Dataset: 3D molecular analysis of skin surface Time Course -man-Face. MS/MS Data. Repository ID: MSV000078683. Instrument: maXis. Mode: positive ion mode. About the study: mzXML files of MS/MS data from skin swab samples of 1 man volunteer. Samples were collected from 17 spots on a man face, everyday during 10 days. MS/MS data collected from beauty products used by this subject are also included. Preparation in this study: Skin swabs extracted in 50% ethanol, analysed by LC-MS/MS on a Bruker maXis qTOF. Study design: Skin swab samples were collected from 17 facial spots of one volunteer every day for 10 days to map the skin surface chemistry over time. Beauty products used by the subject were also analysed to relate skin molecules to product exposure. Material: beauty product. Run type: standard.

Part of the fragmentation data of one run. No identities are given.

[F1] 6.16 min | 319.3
- 319.3  669
- 319.2  278
- 299.2  382
- 245.1  321
- 195.1  391
- 169.2  408
- 152.1  330
- 151.1  999
- 150.9  400
- 140.0  434
- 133.1  912
- 130.4  365
- 119.1  382
- 113.1  495

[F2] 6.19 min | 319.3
- 319.2  466
- 319.2  433
- 317.1  500
- 302.1  411
- 282.3  422
- 257.2  511
- 223.7  422
- 191.1  466
- 183.4  444
- 169.2  533
- 151.1  999
- 133.1  511
- 121.0  566
- 107.1  488

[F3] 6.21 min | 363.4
- 363.3  811
- 348.3  315
- 275.5  270
- 242.5  270
- 199.8  210
- 195.1  999
- 177.1  458
- 169.2  240
- 163.0  285
- 133.1  526
- 125.1  353
- 107.1  248
- 99.1  338
- 81.5  293

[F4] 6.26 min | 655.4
- 655.3  999
- 582.2  74
- 358.2  72
- 342.6  56
- 341.2  64
- 340.2  64
- 339.2  160
- 337.1  81
- 321.2  71
- 269.2  71
- 149.9  59
- 142.9  171
- 91.7  68
- 81.8  62

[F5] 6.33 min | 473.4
- 473.3  999
- 469.8  132
- 411.2  69
- 407.1  114
- 390.1  97
- 364.2  74
- 341.0  87
- 339.2  71
- 297.3  71
- 262.2  97
- 256.9  78
- 154.9  85
- 142.9  74
- 116.0  74

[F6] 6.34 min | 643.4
- 643.2  67
- 577.3  168
- 576.3  388
- 575.3  999
- 473.4  77
- 455.3  141
- 428.8  66
- 352.4  87
- 299.2  95
- 283.1  69
- 239.1  74
- 166.4  69
- 151.6  89
- 142.9  67

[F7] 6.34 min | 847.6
- 847.4  500
- 577.3  111
- 575.3  216
- 533.3  164
- 532.3  137
- 532.3  547
- 531.3  999
- 487.2  139
- 451.3  107
- 425.1  133
- 411.3  109
- 393.9  97
- 310.3  105
- 275.3  133

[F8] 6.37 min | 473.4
- 473.5  71
- 473.3  999
- 426.2  109
- 408.1  96
- 407.1  206
- 392.2  61
- 367.1  58
- 340.2  65
- 339.2  140
- 328.2  58
- 209.2  65
- 185.0  69
- 142.9  63
- 75.0  69

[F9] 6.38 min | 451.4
- 451.4  999
- 451.2  230
- 433.4  214
- 387.1  225
- 357.2  230
- 339.2  230
- 337.9  236
- 283.2  198
- 283.2  384
- 257.3  483
- 238.5  198
- 213.2  209
- 177.1  247
- 133.1  220

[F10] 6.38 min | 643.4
- 643.3  105
- 619.3  140
- 576.3  441
- 575.3  999
- 561.4  167
- 533.2  87
- 495.3  118
- 456.4  96
- 455.3  236
- 405.1  91
- 248.0  87
- 239.1  85
- 162.3  89
- 142.9  94

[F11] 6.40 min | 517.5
- 517.8  15
- 517.7  75
- 517.4  999
- 495.2  73
- 478.6  49
- 447.1  97
- 443.3  33
- 407.1  49
- 332.0  82
- 177.1  51
- 162.8  13

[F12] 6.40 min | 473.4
- 473.3  999
- 434.2  131
- 430.2  118
- 414.3  88
- 411.2  88
- 407.1  166
- 367.1  91
- 356.3  101
- 302.2  121
- 300.1  93
- 197.5  108
- 172.9  106
- 123.0  113
- 99.9  101

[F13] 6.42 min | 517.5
- 517.4  999
- 517.2  35
- 498.5  104
- 475.1  57
- 473.1  71
- 455.6  87
- 427.5  90
- 408.2  80
- 407.2  184
- 349.2  59
- 311.5  111
- 289.2  71
- 279.6  61
- 132.6  101

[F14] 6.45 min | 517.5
- 517.4  101
- 517.4  999
- 517.3  115
- 517.1  111
- 452.8  122
- 447.6  119
- 360.3  101
- 351.3  97
- 340.2  75
- 303.1  133
- 296.6  126
- 255.7  162
- 148.7  75
- 116.1  140

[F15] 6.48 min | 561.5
- 561.5  131
- 561.4  999
- 540.7  123
- 517.4  136
- 512.9  118
- 493.1  153
- 475.2  197
- 435.2  127
- 413.2  180
- 339.9  166
- 339.2  171
- 236.0  188
- 215.6  162
- 147.3  140

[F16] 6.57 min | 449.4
- 449.4  999
- 447.3  66
- 446.8  59
- 403.9  61
- 403.3  73
- 402.8  269
- 402.3  478
- 324.3  71
- 318.2  64
- 276.2  63
- 271.2  57
- 193.0  110
- 173.2  63
- 158.1  73

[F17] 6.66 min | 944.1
- 944.5  242
- 944.0  999
- 925.1  184
- 884.6  160
- 883.5  257
- 873.8  184
- 873.0  160
- 870.0  170
- 869.6  315
- 638.7  165
- 383.6  184
- 298.9  194
- 202.3  179
- 75.8  184

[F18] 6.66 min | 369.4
- 369.4  999
- 369.3  145
- 369.3  355
- 354.2  177
- 335.3  229
- 329.2  205
- 328.1  163
- 324.3  168
- 314.5  154
- 301.0  191
- 268.3  145
- 258.9  191
- 242.2  187
- 79.2  280

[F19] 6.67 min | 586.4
- 586.3  500
- 562.0  566
- 556.9  544
- 545.4  522
- 534.8  566
- 534.3  910
- 528.2  700
- 520.5  500
- 519.3  999
- 473.1  444
- 431.2  533
- 322.4  700
- 264.2  444
- 191.5  466

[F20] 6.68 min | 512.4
- 512.3  999
- 501.3  164
- 476.7  217
- 476.2  160
- 475.7  344
- 475.2  565
- 443.2  170
- 432.3  150
- 387.2  157
- 257.2  177
- 229.0  164
- 142.9  150
- 119.2  204
- 118.9  177

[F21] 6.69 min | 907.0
- 841.4  281
- 840.5  605
- 839.4  929
- 828.6  289
- 827.6  274
- 826.6  260
- 825.6  999
- 764.8  260
- 657.8  345
- 634.9  253
- 532.9  302
- 362.9  281
- 311.0  345
- 227.0  549

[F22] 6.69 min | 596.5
- 596.4  351
- 596.4  472
- 564.3  416
- 563.8  536
- 563.3  999
- 556.4  435
- 545.5  388
- 519.3  463
- 517.4  916
- 497.8  361
- 494.8  379
- 349.0  416
- 272.1  407
- 254.4  342

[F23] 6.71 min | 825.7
- 826.0  46
- 825.7  59
- 825.6  999
- 821.2  68
- 802.1  58
- 783.8  57
- 767.9  65
- 712.5  44
- 697.8  46
- 691.0  54
- 628.9  56
- 498.2  62
- 385.2  57
- 182.2  57

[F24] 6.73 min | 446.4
- 446.7  152
- 446.3  999
- 444.2  117
- 443.6  106
- 443.3  109
- 435.8  138
- 385.2  122
- 369.2  114
- 308.9  138
- 287.1  122
- 259.1  144
- 243.9  100
- 221.1  122
- 175.0  136

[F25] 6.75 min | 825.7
- 826.0  84
- 825.6  999
- 783.4  110
- 777.9  105
- 753.5  87
- 694.5  102
- 636.4  87
- 624.3  135
- 520.1  87
- 467.2  105
- 384.2  84
- 383.3  97
- 227.0  102
- 206.9  105

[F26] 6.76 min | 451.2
- 451.4  114
- 451.2  178
- 449.4  108
- 448.8  108
- 402.8  161
- 385.2  114
- 384.2  636
- 383.2  999
- 380.3  168
- 339.9  158
- 327.2  121
- 253.0  158
- 235.0  114
- 143.0  158

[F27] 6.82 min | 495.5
- 495.4  999
- 447.3  261
- 431.6  261
- 407.3  275
- 383.2  376
- 328.2  333
- 327.2  642
- 257.3  328
- 226.9  275
- 221.1  299
- 133.1  333
- 125.1  265
- 118.1  309
- 90.8  261

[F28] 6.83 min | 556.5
- 556.4  999
- 540.4  286
- 539.4  450
- 536.5  328
- 519.2  244
- 445.1  183
- 420.9  230
- 309.2  366
- 257.2  178
- 177.1  230
- 152.1  211
- 133.1  225
- 131.4  206
- 120.7  174

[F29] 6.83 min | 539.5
- 539.5  545
- 539.4  584
- 536.8  700
- 526.0  558
- 511.6  856
- 507.5  558
- 473.3  908
- 466.0  714
- 372.2  519
- 371.2  999
- 370.1  610
- 309.2  973
- 257.2  714
- 201.0  532

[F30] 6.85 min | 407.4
- 407.3  999
- 383.1  128
- 341.3  305
- 339.9  121
- 301.3  144
- 258.2  144
- 239.2  387
- 227.0  156
- 215.6  140
- 213.2  170
- 169.2  135
- 151.1  149
- 133.1  370
- 89.1  189

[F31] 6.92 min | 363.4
- 363.4  292
- 363.3  999
- 321.2  279
- 281.2  320
- 275.3  299
- 258.3  299
- 251.1  299
- 195.1  605
- 175.0  353
- 169.2  340
- 151.1  299
- 135.1  279
- 133.1  272
- 98.7  326

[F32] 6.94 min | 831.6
- 831.4  391
- 782.9  85
- 699.2  74
- 440.9  65
- 434.8  74
- 431.9  80
- 429.2  179
- 428.2  295
- 427.4  101
- 427.2  999
- 256.4  90
- 157.1  92
- 143.0  78
- 131.0  67

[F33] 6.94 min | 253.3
- 253.3  73
- 253.2  999
- 251.1  531
- 237.2  354
- 219.2  187
- 139.1  385
- 94.3  364

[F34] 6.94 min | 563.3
- 561.4  999
- 561.3  296
- 526.3  322
- 495.2  460
- 430.9  467
- 429.2  296
- 428.2  309
- 427.2  979
- 408.6  270
- 297.2  276
- 227.0  256
- 187.4  270
- 168.7  289
- 128.0  270

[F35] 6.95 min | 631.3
- 589.1  195
- 565.2  124
- 564.2  349
- 563.2  252
- 497.2  146
- 442.2  131
- 430.9  255
- 429.2  154
- 428.2  278
- 427.2  999
- 317.3  120
- 310.2  210
- 263.1  124
- 227.0  184

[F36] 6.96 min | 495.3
- 469.6  112
- 430.9  73
- 429.2  88
- 428.3  84
- 428.2  179
- 427.2  999
- 427.1  101
- 386.5  91
- 385.2  99
- 303.3  91
- 267.2  138
- 214.0  91
- 142.9  104
- 105.4  76

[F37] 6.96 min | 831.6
- 831.4  581
- 700.3  109
- 634.4  91
- 619.3  98
- 563.2  158
- 429.2  249
- 428.2  286
- 427.2  999
- 281.0  104
- 276.7  98
- 274.7  98
- 250.0  115
- 226.9  100
- 142.9  198

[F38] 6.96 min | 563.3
- 563.4  142
- 563.3  149
- 563.2  203
- 561.4  306
- 551.5  139
- 429.2  142
- 427.2  999
- 427.0  146
- 359.6  146
- 288.9  341
- 227.0  235
- 208.1  217
- 175.1  149
- 142.9  174

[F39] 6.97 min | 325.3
- 325.4  119
- 325.3  999
- 323.2  257
- 302.0  346
- 285.3  267
- 284.9  317
- 221.8  396
- 209.2  49
- 191.4  435
- 188.8  326
- 99.0  465
- 79.7  504

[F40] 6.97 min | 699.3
- 623.8  138
- 565.2  138
- 564.2  142
- 563.2  170
- 495.2  300
- 434.9  162
- 427.2  999
- 423.2  186
- 363.9  162
- 343.2  166
- 267.1  138
- 226.9  134
- 142.9  142
- 95.0  142

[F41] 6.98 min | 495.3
- 495.2  136
- 429.2  106
- 428.2  256
- 427.2  999
- 413.5  95
- 391.0  85
- 385.2  87
- 350.4  83
- 347.3  89
- 298.2  87
- 295.5  83
- 227.0  108
- 143.0  83
- 111.2  79

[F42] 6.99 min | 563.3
- 563.2  223
- 561.4  382
- 542.6  162
- 429.2  154
- 428.2  589
- 427.2  999
- 399.8  179
- 362.9  471
- 352.9  158
- 259.2  203
- 227.0  321
- 159.0  211
- 142.9  240
- 89.0  179

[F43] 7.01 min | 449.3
- 449.4  72
- 449.2  440
- 447.2  81
- 429.2  71
- 416.4  81
- 370.3  387
- 369.3  999
- 368.7  81
- 333.1  87
- 276.9  66
- 256.1  84
- 255.3  69
- 193.3  63
- 94.0  71

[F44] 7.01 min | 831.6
- 831.4  891
- 752.5  202
- 744.2  246
- 677.7  212
- 563.2  241
- 472.2  217
- 471.2  330
- 428.2  448
- 427.2  999
- 427.2  217
- 370.3  276
- 347.2  266
- 339.2  212
- 143.0  261

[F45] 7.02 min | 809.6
- 790.6  269
- 731.5  184
- 729.5  212
- 472.2  264
- 471.2  335
- 429.2  207
- 428.2  245
- 427.3  292
- 427.2  999
- 385.0  231
- 269.0  198
- 233.2  193
- 142.9  179
- 87.4  179

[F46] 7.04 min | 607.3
- 607.3  105
- 607.2  200
- 560.2  131
- 519.0  139
- 474.2  125
- 473.2  180
- 472.2  494
- 471.2  999
- 427.2  134
- 383.3  128
- 348.3  122
- 216.9  163
- 144.9  131
- 142.9  259

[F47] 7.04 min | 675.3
- 675.5  153
- 608.3  153
- 608.2  191
- 539.2  293
- 473.2  251
- 472.2  255
- 471.2  999
- 439.2  166
- 428.2  170
- 420.9  145
- 391.3  221
- 362.1  179
- 325.3  204
- 209.2  170

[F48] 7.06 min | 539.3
- 510.4  88
- 489.5  135
- 473.2  98
- 472.2  318
- 471.2  999
- 462.3  113
- 459.3  90
- 427.2  163
- 368.3  125
- 357.3  108
- 322.0  85
- 315.2  83
- 142.9  118
- 103.8  108

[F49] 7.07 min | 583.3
- 577.3  111
- 517.3  146
- 516.3  97
- 516.3  408
- 515.3  999
- 471.2  183
- 429.2  95
- 401.5  89
- 395.3  101
- 392.3  84
- 333.3  82
- 284.9  99
- 160.9  91
- 80.1  103

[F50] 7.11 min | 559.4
- 559.3  999
- 536.5  78
- 517.3  72
- 495.1  109
- 471.3  78
- 413.3  93
- 369.3  104
- 304.9  70
- 280.4  73
- 144.9  81
- 142.9  67
- 141.9  67
- 91.1  85
- 87.9  81

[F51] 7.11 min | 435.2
- 435.2  83
- 433.3  87
- 394.2  87
- 386.2  87
- 385.2  101
- 370.2  103
- 368.2  165
- 367.2  103
- 367.2  999
- 367.1  85
- 322.3  83
- 250.9  96
- 183.5  101
- 94.7  103

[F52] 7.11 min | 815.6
- 815.4  290
- 811.5  76
- 584.3  74
- 516.3  68
- 515.3  95
- 472.3  138
- 472.2  116
- 471.2  999
- 429.3  76
- 418.0  93
- 397.4  72
- 391.3  152
- 367.2  72
- 351.3  76

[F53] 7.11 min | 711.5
- 711.4  999
- 709.4  269
- 515.3  208
- 471.2  273
- 471.1  224
- 403.3  208
- 368.2  363
- 367.2  473
- 337.1  171
- 294.9  159
- 287.8  155
- 142.9  440
- 110.9  236
- 87.6  200

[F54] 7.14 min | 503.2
- 472.2  283
- 460.8  235
- 439.3  265
- 435.2  668
- 432.3  301
- 394.3  349
- 367.2  999
- 250.2  343
- 238.9  271
- 198.1  235
- 154.9  259
- 143.0  313
- 136.0  265
- 101.0  313

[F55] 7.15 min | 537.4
- 471.2  148
- 459.4  59
- 458.4  267
- 457.3  999
- 457.2  37
- 231.1  30
- 143.0  31

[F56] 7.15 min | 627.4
- 627.3  112
- 627.3  265
- 606.2  91
- 560.3  136
- 559.3  999
- 554.8  87
- 515.3  100
- 480.3  93
- 472.0  89
- 441.3  102
- 440.3  170
- 439.3  257
- 163.1  98
- 142.9  81

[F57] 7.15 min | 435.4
- 435.4  216
- 435.2  142
- 397.2  142
- 385.2  177
- 369.2  277
- 368.2  206
- 367.6  177
- 367.2  999
- 366.9  132
- 239.1  122
- 177.1  177
- 142.9  129
- 128.2  139
- 111.1  145

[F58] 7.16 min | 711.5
- 711.5  97
- 711.4  999
- 711.1  100
- 709.4  110
- 684.6  154
- 585.3  121
- 561.3  121
- 559.3  215
- 515.3  135
- 399.9  97
- 368.2  183
- 367.2  178
- 349.2  108
- 303.1  116

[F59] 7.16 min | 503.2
- 501.4  554
- 488.0  417
- 466.3  359
- 465.2  309
- 437.2  474
- 435.2  884
- 397.2  417
- 367.2  999
- 320.9  309
- 245.2  367
- 238.9  316
- 142.9  316
- 128.0  323
- 92.6  316

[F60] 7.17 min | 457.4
- 457.4  999
- 455.4  110
- 455.3  140
- 431.9  140
- 414.0  101
- 408.2  167
- 379.0  110
- 353.4  110
- 352.4  289
- 310.0  101
- 208.9  155
- 145.3  134
- 140.3  101
- 81.8  113

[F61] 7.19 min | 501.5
- 501.4  999
- 501.2  199
- 499.4  165
- 461.1  158
- 459.2  135
- 435.2  447
- 420.2  188
- 367.2  173
- 293.2  176
- 239.1  139
- 228.0  150
- 212.3  176
- 155.0  131
- 137.5  135

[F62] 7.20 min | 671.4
- 671.3  179
- 606.3  260
- 605.3  168
- 604.3  539
- 603.3  999
- 589.5  144
- 499.4  133
- 484.4  192
- 483.4  144
- 483.4  184
- 465.2  125
- 265.5  133
- 220.9  141
- 87.3  138

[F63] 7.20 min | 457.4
- 457.7  219
- 457.4  147
- 457.3  999
- 457.3  162
- 455.4  381
- 454.8  275
- 353.4  155
- 352.4  562
- 329.6  204
- 299.2  166
- 256.9  132
- 211.9  147
- 205.4  158
- 204.9  177

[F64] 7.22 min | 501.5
- 501.4  999
- 476.0  151
- 436.2  126
- 435.7  161
- 435.3  148
- 435.2  435
- 418.2  142
- 399.2  135
- 397.1  148
- 395.2  200
- 392.7  180
- 367.2  139
- 227.0  255
- 167.0  158

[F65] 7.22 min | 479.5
- 479.2  340
- 477.4  402
- 477.3  278
- 391.3  288
- 370.6  330
- 367.2  330
- 367.2  999
- 365.2  319
- 283.9  340
- 283.2  402
- 281.0  484
- 253.6  350
- 206.7  402
- 157.1  360

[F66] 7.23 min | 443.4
- 443.4  529
- 443.3  999
- 441.3  323
- 429.1  401
- 422.2  343
- 415.2  480
- 397.3  294
- 397.2  588
- 380.2  519
- 379.2  401
- 266.4  372
- 234.3  401
- 226.9  480
- 97.1  450

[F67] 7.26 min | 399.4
- 399.3  309
- 399.3  999
- 399.3  168
- 399.2  219
- 399.1  103
- 397.4  297
- 397.2  174
- 329.2  232
- 187.5  277
- 181.1  32
- 134.3  39

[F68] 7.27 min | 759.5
- 759.4  75
- 735.4  58
- 694.4  82
- 693.4  195
- 692.4  303
- 691.4  999
- 690.7  51
- 678.5  235
- 677.5  246
- 572.4  59
- 571.4  156
- 559.3  56
- 559.3  62
- 442.6  49

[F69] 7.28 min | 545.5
- 545.4  789
- 545.4  715
- 520.5  536
- 511.3  463
- 509.3  505
- 504.3  999
- 500.5  473
- 499.0  536
- 459.3  431
- 436.2  379
- 406.8  410
- 316.8  547
- 157.0  526
- 83.8  389

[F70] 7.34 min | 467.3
- 467.2  999
- 444.8  28
- 427.8  26
- 416.8  45
- 416.3  110
- 412.4  24
- 401.2  23
- 287.1  26
- 283.1  23
- 276.2  31
- 240.1  23
- 210.1  26
- 195.1  23
- 107.1  26

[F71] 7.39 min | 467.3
- 467.2  999
- 465.3  35
- 446.3  33
- 431.2  53
- 427.8  59
- 427.3  33
- 416.8  90
- 416.3  76
- 353.3  35
- 329.2  36
- 257.0  37
- 159.0  34
- 155.1  35
- 149.0  39

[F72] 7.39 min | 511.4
- 511.3  999
- 471.8  50
- 461.3  83
- 460.8  66
- 460.3  60
- 445.2  151
- 392.4  45
- 362.2  47
- 359.0  46
- 346.8  59
- 301.0  43
- 239.1  48
- 176.6  52
- 135.0  42

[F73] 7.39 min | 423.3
- 423.2  999
- 383.2  108
- 372.2  125
- 362.1  97
- 353.3  144
- 317.0  105
- 280.0  102
- 279.1  136
- 263.2  97
- 252.5  94
- 199.1  105
- 151.0  138
- 142.9  113
- 125.8  141

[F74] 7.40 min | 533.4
- 533.7  85
- 533.3  87
- 533.3  999
- 533.2  155
- 531.6  87
- 510.7  72
- 489.3  70
- 483.3  102
- 482.3  123
- 467.2  99
- 457.4  96
- 370.3  66
- 151.0  66
- 142.9  70

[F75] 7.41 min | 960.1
- 960.0  452
- 957.5  401
- 956.7  255
- 956.6  233
- 956.5  999
- 955.5  771
- 864.8  224
- 837.6  228
- 836.6  329
- 824.4  529
- 823.4  452
- 691.4  265
- 264.9  224
- 220.4  283

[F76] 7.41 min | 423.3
- 423.2  999
- 421.3  275
- 405.1  171
- 392.4  154
- 377.5  121
- 363.2  124
- 352.9  130
- 333.5  136
- 319.2  136
- 302.9  189
- 271.2  160
- 210.1  133
- 188.1  148
- 151.0  148

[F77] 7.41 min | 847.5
- 847.5  224
- 847.4  444
- 808.0  209
- 781.4  386
- 780.4  694
- 779.4  999
- 777.6  213
- 767.5  231
- 766.5  356
- 765.5  668
- 715.3  235
- 647.3  239
- 347.4  198
- 328.2  191

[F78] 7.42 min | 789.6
- 783.9  167
- 779.5  176
- 736.4  211
- 722.5  493
- 721.5  999
- 693.5  326
- 619.3  189
- 582.8  216
- 559.3  158
- 432.9  255
- 412.7  216
- 371.2  216
- 246.1  229
- 159.0  207

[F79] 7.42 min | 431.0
- 431.3  160
- 429.3  275
- 394.3  275
- 393.3  235
- 391.8  220
- 365.1  175
- 341.1  205
- 324.3  145
- 287.1  115
- 275.0  160
- 227.0  999
- 159.0  245
- 143.0  170
- 131.5  160

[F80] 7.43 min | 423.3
- 423.2  999
- 392.3  138
- 383.2  67
- 373.3  109
- 372.7  94
- 372.3  118
- 353.3  74
- 341.3  126
- 288.9  158
- 287.2  74
- 265.1  94
- 239.1  126
- 214.0  106
- 210.1  116

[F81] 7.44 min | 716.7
- 716.6  431
- 716.4  299
- 705.7  224
- 703.5  253
- 701.3  293
- 648.4  247
- 648.3  557
- 647.3  999
- 636.5  218
- 634.5  580
- 633.5  763
- 577.8  281
- 566.9  235
- 133.1  304

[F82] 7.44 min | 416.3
- 416.4  91
- 416.3  999
- 414.3  690
- 413.3  309
- 412.7  227
- 411.9  109
- 351.3  327
- 218.2  390
- 136.3  254

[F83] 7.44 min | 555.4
- 555.4  150
- 555.3  999
- 524.3  125
- 523.0  141
- 505.3  169
- 504.8  291
- 504.3  125
- 498.7  150
- 496.2  160
- 495.8  213
- 489.4  163
- 489.2  254
- 226.9  172
- 103.8  141

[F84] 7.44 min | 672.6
- 673.0  364
- 672.5  675
- 672.4  291
- 670.4  284
- 656.5  284
- 622.4  318
- 605.3  311
- 591.4  304
- 590.4  999
- 589.4  734
- 436.8  404
- 334.9  311
- 96.8  337
- 79.8  284

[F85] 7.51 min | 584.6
- 584.5  999
- 568.4  496
- 567.4  755
- 566.9  370
- 562.0  385
- 548.4  393
- 379.9  338
- 371.2  480
- 358.7  362
- 312.3  535
- 285.3  409
- 220.1  362
- 213.5  417
- 177.1  362

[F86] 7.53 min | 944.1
- 944.0  999
- 940.6  290
- 863.0  381
- 738.2  275
- 714.7  267
- 665.2  305
- 571.1  290
- 510.8  267
- 420.8  267
- 381.0  244
- 377.8  214
- 362.9  404
- 227.0  313
- 135.0  214

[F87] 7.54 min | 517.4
- 517.3  999
- 517.1  126
- 515.4  400
- 515.3  259
- 477.2  185
- 473.3  274
- 390.3  215
- 325.2  303
- 319.8  259
- 271.2  363
- 242.9  363
- 235.1  348
- 227.0  363
- 159.0  281

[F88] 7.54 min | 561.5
- 561.4  999
- 559.4  284
- 554.1  339
- 504.2  191
- 479.4  234
- 394.2  179
- 351.8  345
- 337.1  333
- 314.9  191
- 309.3  191
- 250.2  247
- 246.9  204
- 229.0  210
- 201.1  179

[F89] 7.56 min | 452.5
- 450.3  157
- 449.4  230
- 436.4  533
- 435.4  999
- 414.9  260
- 362.2  176
- 337.9  164
- 319.3  242
- 239.2  218
- 227.1  285
- 221.1  272
- 204.9  230
- 146.2  206
- 133.1  309

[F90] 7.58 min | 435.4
- 435.4  999
- 433.2  414
- 370.3  393
- 369.3  872
- 367.2  584
- 325.3  510
- 311.2  595
- 301.9  489
- 239.1  404
- 197.2  648
- 177.1  617
- 141.2  393
- 133.1  489
- 119.5  563

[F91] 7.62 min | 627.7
- 624.9  71
- 589.5  62
- 537.0  74
- 430.9  62
- 421.1  61
- 402.9  72
- 327.3  103
- 326.3  85
- 326.3  149
- 325.3  999
- 242.3  79
- 235.5  82
- 227.0  66
- 128.6  64
